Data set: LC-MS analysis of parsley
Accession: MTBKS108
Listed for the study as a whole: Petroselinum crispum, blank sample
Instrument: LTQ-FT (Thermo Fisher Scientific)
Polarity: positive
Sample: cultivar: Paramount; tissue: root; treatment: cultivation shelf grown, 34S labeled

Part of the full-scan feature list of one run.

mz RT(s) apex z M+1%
800.3008 3601 4.5e4 1 49
614.3610 3606 3.0e4 - -
407.2538 3610 9.5e4 1 25
769.3127 3610 4.3e4 1 36
582.2480 3612 2.7e4 1 31
398.2437 3613 7.1e4 1 21
278.2113 3613 3.5e4 1 21
564.2372 3613 2.7e4 1 24
435.2486 3615 2.8e4 1 24
600.2745 3618 4.2e4 1 30
614.3104 3618 3.2e4 - -
552.8812 3618 2.8e4 - -
832.3065 3623 4.9e4 1 46
568.2685 3623 2.9e4 1 33
628.2695 3627 7.8e4 1 28
598.2591 3629 4.6e4 1 35
973.5004 3631 5.0e4 1 53
183.0860 3633 2.8e4 - -
1034.3281 3635 1.1e5 1 42
798.2844 3641 3.7e4 1 40
774.2913 3645 4.8e4 1 39
439.2800 3651 4.0e4 1 29
800.2997 3655 4.6e4 1 39
566.2327 3657 8.5e4 - -
580.2487 3663 3.0e4 1 43
598.2589 3669 9.1e4 1 25
183.0863 3669 2.7e4 - -
729.2800 3682 9.1e4 - -
745.2748 3682 4.6e4 1 39
683.2757 3682 3.5e4 1 33
614.3341 3682 3.0e4 - -
552.9149 3685 3.0e4 - -
453.2505 3687 5.1e4 - -
614.3655 3687 3.4e4 - -
614.3412 3688 3.4e4 - -
728.3060 3690 3.5e4 1 43
742.2651 3690 3.3e4 - -
638.2742 3693 7.4e4 1 28
784.3054 3699 3.7e4 1 36
614.3294 3705 3.2e4 - -
628.2699 3708 5.8e4 1 37
571.2568 3715 9.7e4 - -
318.1682 3716 2.7e4 - -
642.2872 3717 1.2e5 - -
898.4932 3717 8.2e4 1 56
586.2599 3717 3.1e4 - -
598.2609 3719 7.9e4 - -
568.2049 3720 1.1e5 1 47
493.2175 3722 1.0e5 - -
751.7725 3722 9.5e4 - -
421.2702 3722 9.2e4 - -
405.2388 3722 6.4e4 - -
614.3893 3722 5.7e4 - -
480.8126 3722 5.1e4 - -
563.2461 3722 4.0e4 - -
567.9564 3722 3.3e4 2 106
481.1343 3723 1.2e5 - -
846.0719 3723 1.1e5 - -
502.6384 3723 1.1e5 - -
1343.8793 3723 1.1e5 - -
615.7930 3723 1.0e5 - -
560.7585 3723 1.0e5 - -
839.1635 3723 9.9e4 - -
518.8376 3723 9.9e4 - -
610.5667 3723 9.8e4 - -
1348.9181 3723 9.6e4 - -
483.7225 3723 8.9e4 - -
1353.9970 3723 8.8e4 - -
561.6341 3723 8.5e4 - -
570.6508 3723 8.1e4 - -
425.3181 3723 7.8e4 - -
516.7259 3723 7.8e4 - -
569.2847 3723 7.8e4 - -
565.8638 3723 7.7e4 - -
368.6039 3723 7.6e4 - -
750.9880 3723 7.2e4 - -
670.7102 3723 6.0e4 - -
611.9517 3723 5.7e4 - -
448.5394 3723 5.7e4 - -
563.5402 3723 5.7e4 - -
569.2889 3723 5.5e4 - -
745.5399 3723 5.4e4 - -
113.8529 3723 5.1e4 - -
518.2147 3723 5.0e4 - -
521.0925 3723 4.6e4 - -
614.0413 3723 4.6e4 - -
539.5745 3723 4.2e4 - -
1125.8717 3725 1.3e5 - -
789.8260 3725 1.2e5 - -
516.9736 3725 1.2e5 2 51
613.6919 3725 1.1e5 - -
847.0677 3725 1.1e5 - -
482.1015 3725 1.1e5 - -
519.9627 3725 1.1e5 1 55
450.5057 3725 1.1e5 - -
483.0727 3725 1.1e5 - -
517.9661 3725 1.0e5 2 95
481.7788 3725 1.0e5 - -
841.1253 3725 9.6e4 - -
671.9634 3725 9.5e4 - -
368.5990 3725 9.1e4 - -
241.1589 3725 9.0e4 - -
674.4835 3725 8.7e4 - -
479.8506 3725 8.6e4 - -
518.0904 3725 8.4e4 2 91
460.7429 3725 7.5e4 - -
517.3452 3725 7.2e4 - -
840.1432 3725 7.0e4 - -
480.1710 3725 6.9e4 - -
954.8856 3725 6.8e4 - -
559.8858 3725 6.4e4 - -
562.5122 3725 5.7e4 - -
550.2259 3725 5.5e4 - -
567.9371 3725 5.2e4 2 62
481.9937 3725 5.1e4 - -
517.2212 3725 4.8e4 - -
516.4785 3725 4.8e4 - -
539.5931 3725 4.8e4 - -
359.7356 3725 4.6e4 - -
559.4498 3725 4.6e4 - -
521.2182 3725 4.5e4 - -
481.2418 3725 4.4e4 - -
1252.5203 3725 4.4e4 - -
567.9788 3725 4.1e4 3 150
539.5500 3725 4.0e4 - -
1419.5154 3725 3.8e4 - -
113.6510 3725 3.7e4 - -
565.2719 3725 3.7e4 3 102
787.3026 3725 3.5e4 - -
567.9877 3725 3.3e4 2 93
564.4247 3725 2.8e4 - -
564.1390 3726 1.2e5 - -
421.2705 3726 1.2e5 - -
460.7550 3726 1.1e5 - -
572.4154 3726 1.1e5 - -
966.1212 3726 1.0e5 - -
425.3133 3726 1.0e5 - -
519.5872 3726 9.9e4 2 44
368.6074 3726 9.4e4 - -
518.3391 3726 9.2e4 1 40
963.5338 3726 8.2e4 - -
1129.4077 3726 7.8e4 - -
1418.1202 3726 7.2e4 2 187
566.2640 3726 7.2e4 - -
957.1239 3726 6.9e4 - -
1118.8679 3726 6.7e4 - -
439.2069 3726 6.5e4 - -
572.4291 3726 6.3e4 - -
564.1279 3726 6.0e4 - -
586.2614 3726 5.8e4 - -
515.8612 3726 5.6e4 - -
611.6048 3726 5.5e4 - -
568.5470 3726 4.6e4 - -
558.5816 3726 4.3e4 - -
569.2962 3726 3.7e4 - -
562.3661 3726 3.3e4 - -
562.6588 3726 2.9e4 - -
568.5828 3726 2.7e4 - -
568.3973 3728 1.2e5 1 36
421.1962 3728 9.5e4 - -
318.1690 3728 9.3e4 - -
516.2315 3728 8.1e4 - -
425.3252 3728 8.0e4 - -
480.7059 3728 7.6e4 - -
368.6140 3728 7.0e4 - -
518.7128 3728 7.0e4 - -
837.2105 3728 5.6e4 - -
568.1074 3728 5.3e4 3 71
960.9594 3728 5.3e4 - -
448.2601 3728 5.3e4 - -
481.5638 3728 5.1e4 - -
559.0156 3728 5.0e4 - -
516.8497 3728 5.0e4 - -
501.0138 3728 4.6e4 - -
552.9323 3728 4.3e4 - -
567.9473 3728 4.1e4 - -
609.5325 3728 3.8e4 - -
564.7207 3728 3.6e4 - -
568.0579 3728 3.5e4 - -
567.9699 3728 3.4e4 - -
569.3921 3728 3.3e4 - -
564.2771 3728 3.3e4 - -
482.3169 3728 3.1e4 - -
1105.7569 3729 1.1e5 - -
568.3263 3729 6.2e4 1 41
569.2763 3729 5.5e4 - -
274.1017 3729 5.1e4 - -
510.4936 3729 4.4e4 - -
359.7419 3729 4.2e4 - -
394.9280 3730 1.3e5 - -
425.3063 3730 9.6e4 - -
921.4740 3730 9.3e4 - -
460.7487 3730 8.6e4 - -
587.2238 3730 3.0e4 - -
527.0726 3732 2.8e4 - -
584.2814 3735 4.1e4 - -
673.2815 3740 3.9e4 1 41
614.3352 3741 5.6e4 - -
596.2806 3741 4.6e4 1 29
729.2809 3744 9.5e4 1 38
